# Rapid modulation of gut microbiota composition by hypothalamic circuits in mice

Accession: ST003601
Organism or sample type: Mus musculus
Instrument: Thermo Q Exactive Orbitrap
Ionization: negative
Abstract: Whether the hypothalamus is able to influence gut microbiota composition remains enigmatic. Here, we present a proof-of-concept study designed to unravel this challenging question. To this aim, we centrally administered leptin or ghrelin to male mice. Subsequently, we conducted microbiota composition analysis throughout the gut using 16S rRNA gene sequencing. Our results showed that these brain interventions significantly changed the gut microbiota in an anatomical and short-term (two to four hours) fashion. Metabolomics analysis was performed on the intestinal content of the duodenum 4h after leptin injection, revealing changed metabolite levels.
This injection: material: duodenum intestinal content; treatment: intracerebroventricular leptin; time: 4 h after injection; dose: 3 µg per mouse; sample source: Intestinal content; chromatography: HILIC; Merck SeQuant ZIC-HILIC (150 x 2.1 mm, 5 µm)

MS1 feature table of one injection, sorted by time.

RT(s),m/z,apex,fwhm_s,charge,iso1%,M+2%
531,126.0210,5.7e4,39,-,-,-
535,578.3021,6.6e5,13,-,-,-
535,192.0345,6.2e5,29,-,-,-
535,498.2922,5.3e5,13,-,-,-
535,181.0727,5.1e5,20,-,-,-
535,319.0645,3.7e5,10,-,-,-
535,228.0107,3.3e5,26,-,-,-
535,211.0021,3.1e5,26,-,-,-
535,266.0880,3.1e5,13,-,-,-
535,472.2773,3.0e5,13,-,-,-
535,245.0070,2.5e5,16,-,-,-
535,145.0154,2.5e5,78,-,-,-
535,174.0466,2.3e5,16,-,-,-
535,176.0436,1.5e5,13,-,-,-
535,389.1868,1.5e5,16,-,-,-
535,394.1754,1.2e5,16,-,-,-
535,230.0071,1.0e5,16,-,-,-
535,82.9544,9.5e4,29,-,-,-
535,194.0134,8.7e4,13,-,-,-
535,273.0200,8.5e4,39,-,-,-
535,247.0041,7.5e4,36,-,-,-
535,226.0127,6.3e4,23,-,-,-
535,204.0306,4.8e4,36,-,-,-
535,375.2755,4.8e4,42,-,-,-
538,245.9843,3.5e5,13,-,-,-
538,317.0646,2.7e5,13,-,-,-
538,295.6092,2.1e5,13,-,-,-
538,212.9991,1.1e5,20,-,-,-
538,473.2613,1.1e5,16,-,-,-
538,91.9908,5.5e4,42,-,-,-
538,91.0209,4.1e4,72,-,-,-
538,124.0416,4.0e4,42,-,-,-
541,267.1115,7.8e5,13,-,-,-
541,514.2839,5.6e5,20,1,24,-
541,288.9752,2.6e5,20,-,-,-
541,411.1473,8.5e4,20,-,-,-
541,320.1382,7.9e4,32,-,-,-
541,125.9301,6.0e4,26,-,-,-
545,431.2514,3.6e5,13,-,-,-
545,308.1381,3.4e5,20,-,-,-
545,467.2276,3.0e5,13,-,-,-
545,135.0324,2.6e5,13,-,-,-
545,364.1643,8.2e4,16,-,-,-
545,362.1393,7.7e4,13,-,-,-
548,301.0959,5.4e5,13,-,-,-
548,381.2145,4.3e5,20,-,-,-
548,386.1334,3.7e5,10,-,-,-
548,272.1613,3.1e5,20,-,-,-
548,328.1878,1.7e5,20,-,-,-
548,458.2616,1.6e5,16,-,-,-
548,350.1096,1.3e5,33,-,-,-
548,310.1353,9.2e4,36,-,-,-
548,417.1911,8.1e4,20,-,-,-
548,219.9690,7.2e4,29,-,-,-
548,136.8928,6.6e4,32,-,-,-
551,123.9505,7.1e5,13,-,-,-
551,275.0535,6.1e5,13,-,-,-
551,484.2774,5.6e5,10,-,-,-
551,80.9776,4.8e5,16,-,-,-
551,250.9763,3.9e5,10,-,-,-
551,91.9674,2.8e5,13,-,-,-
551,284.1615,2.2e5,29,-,-,-
551,134.8959,2.1e5,33,-,-,-
551,132.9555,1.6e5,23,-,-,-
551,110.9182,1.5e5,20,-,-,-
551,356.1831,1.3e5,20,-,-,-
551,80.9558,1.3e5,16,-,-,-
551,84.9766,1.0e5,19,-,-,-
551,88.9886,7.7e4,97,-,-,-
554,125.9476,7.2e5,10,-,-,-
554,248.9794,6.1e5,10,-,-,-
554,74.9404,5.7e5,13,-,-,-
554,301.9824,4.9e5,10,-,-,-
554,80.9779,4.2e5,16,-,-,-
554,108.9210,4.1e5,13,-,-,-
554,246.9823,4.0e5,10,-,-,-
554,106.9239,3.9e5,13,-,-,-
554,303.9795,3.8e5,10,-,-,-
554,462.9890,3.7e5,10,-,-,-
554,215.0215,3.4e5,13,-,-,-
554,460.9914,3.1e5,10,-,-,-
554,199.9710,2.8e5,20,-,-,-
554,464.9857,2.8e5,10,-,-,-
554,127.9447,2.6e5,20,-,-,-
554,153.8697,1.8e5,16,-,-,-
554,80.9787,1.7e5,13,-,-,-
554,94.9259,1.4e5,36,-,-,-
554,155.8668,1.3e5,26,-,-,-
554,80.9949,1.1e5,26,-,-,-
554,389.2462,5.5e4,55,-,-,-
557,80.9657,4.1e5,13,-,-,-
557,530.2822,2.5e5,13,-,-,-
557,160.8358,2.2e5,36,-,-,-
557,162.8330,2.1e5,49,-,-,-
557,92.9287,2.1e5,23,-,-,-
557,200.9555,1.9e5,33,-,-,-
557,202.9527,6.2e4,16,-,-,-
561,317.0646,7.4e5,13,-,-,-
561,71.0139,5.4e5,29,-,-,-
561,134.8664,5.3e5,97,-,-,-
561,86.0001,4.9e5,90,-,-,-
561,459.2457,4.8e5,16,-,-,-
561,199.0385,4.0e5,13,-,-,-
561,143.0362,3.2e5,13,-,-,-
561,355.1988,2.3e5,13,-,-,-
561,319.0617,2.2e5,13,-,-,-
561,327.0935,2.1e5,10,-,-,-
561,205.8404,1.3e5,23,-,-,-
561,207.8373,1.3e5,20,-,-,-
561,369.2145,1.2e5,20,-,-,-
561,177.9139,1.1e5,39,-,-,-
561,155.8754,8.7e4,16,-,-,-
561,486.2569,6.7e4,78,-,-,-
561,160.0625,5.5e4,55,-,-,-
561,205.0359,4.0e4,39,-,-,-
564,221.9033,7.0e5,36,-,-,-
564,201.8028,6.0e5,20,-,-,-
564,338.1489,3.5e5,13,-,-,-
564,258.8187,3.1e5,20,-,-,-
564,193.8163,3.0e5,20,-,-,-
564,253.8268,2.7e5,20,-,-,-
564,256.8220,2.5e5,26,-,-,-
564,453.2122,2.5e5,10,-,-,-
564,289.0691,2.2e5,23,-,-,-
564,83.0256,2.2e5,71,-,-,-
564,160.8367,2.1e5,29,-,-,-
564,191.0205,2.0e5,61,-,-,-
564,223.9005,1.9e5,36,-,-,-
564,191.8560,1.8e5,39,-,-,-
564,261.8129,1.8e5,20,-,-,-
564,399.2253,1.7e5,23,-,-,-
564,417.2356,1.5e5,39,-,-,-
564,133.0102,1.4e5,16,-,-,-
564,168.9822,1.3e5,45,-,-,-
564,419.1966,1.1e5,13,-,-,-
564,222.9033,9.7e4,13,-,-,-
564,125.8740,9.5e4,29,-,-,-
564,161.8769,9.4e4,39,-,-,-
564,96.0099,9.4e4,116,-,-,-
564,197.0229,8.6e4,71,-,-,-
564,96.9706,7.9e4,36,-,-,-
567,423.2015,8.3e5,13,-,-,-
567,209.0672,4.8e5,16,-,-,-
567,387.2252,4.3e5,20,1,23,-
567,411.1828,3.5e5,10,-,-,-
567,272.0622,3.4e5,16,-,-,-
567,223.0861,2.7e5,16,-,-,-
567,169.0516,2.2e5,71,-,-,-
567,219.8457,2.0e5,26,-,-,-
567,166.9947,1.8e5,144,-,-,-
567,221.8428,1.6e5,33,-,-,-
567,260.8159,6.6e4,13,-,-,-
571,375.1708,7.4e5,13,-,-,-
571,415.2198,3.6e5,23,-,-,-
571,257.0699,1.9e5,13,-,-,-
571,90.9929,1.0e5,100,-,-,-
571,194.1042,8.5e4,42,-,-,-
571,162.9835,7.2e4,74,-,-,-
571,137.0256,5.1e4,36,-,-,-
571,192.9296,4.9e4,74,-,-,-
571,197.0675,3.7e4,23,-,-,-
574,293.1141,7.6e5,13,-,-,-
574,68.9958,5.2e5,23,-,-,-
574,454.2670,3.5e5,10,-,-,-
574,136.8644,3.1e5,97,-,-,-
574,90.9811,3.1e5,62,-,-,-
574,133.0100,2.6e5,23,-,-,-
574,138.9719,2.4e5,26,-,-,-
574,494.2374,1.6e5,19,-,-,-
574,90.9931,1.2e5,36,-,-,-
574,112.9886,1.0e5,26,-,-,-
574,267.1112,9.6e4,16,-,-,-
574,116.9085,6.5e4,33,-,-,-
574,450.2124,6.3e4,23,-,-,-
574,84.9437,6.0e4,52,-,-,-
577,210.9323,7.8e5,13,-,-,-
577,130.9585,7.3e5,26,-,-,-
577,82.9546,4.3e5,45,-,-,-
577,172.9588,4.2e5,16,-,-,-
577,235.9539,3.7e5,13,-,-,-
577,320.1287,3.0e5,19,-,-,-
577,444.2461,2.5e5,23,-,-,-
577,344.1834,2.4e5,13,-,-,-
577,290.1178,2.2e5,16,-,-,-
577,209.9348,2.0e5,10,-,-,-
577,170.8719,1.9e5,13,-,-,-
577,376.1522,1.8e5,16,-,-,-
577,130.9313,1.7e5,58,-,-,-
577,255.0577,1.7e5,16,-,-,-
577,84.9518,1.6e5,39,-,-,-
577,182.9808,1.4e5,67,-,-,-
577,172.8688,1.4e5,10,-,-,-
577,122.0869,1.3e5,13,-,-,-
577,157.9774,1.1e5,26,-,-,-
577,178.9782,1.1e5,64,-,-,-
577,102.9578,1.1e5,39,-,-,-
577,336.1567,7.1e4,26,-,-,-
577,453.2858,7.0e4,147,-,-,-
577,118.9053,6.8e4,33,-,-,-
577,213.1252,6.8e4,39,-,-,-
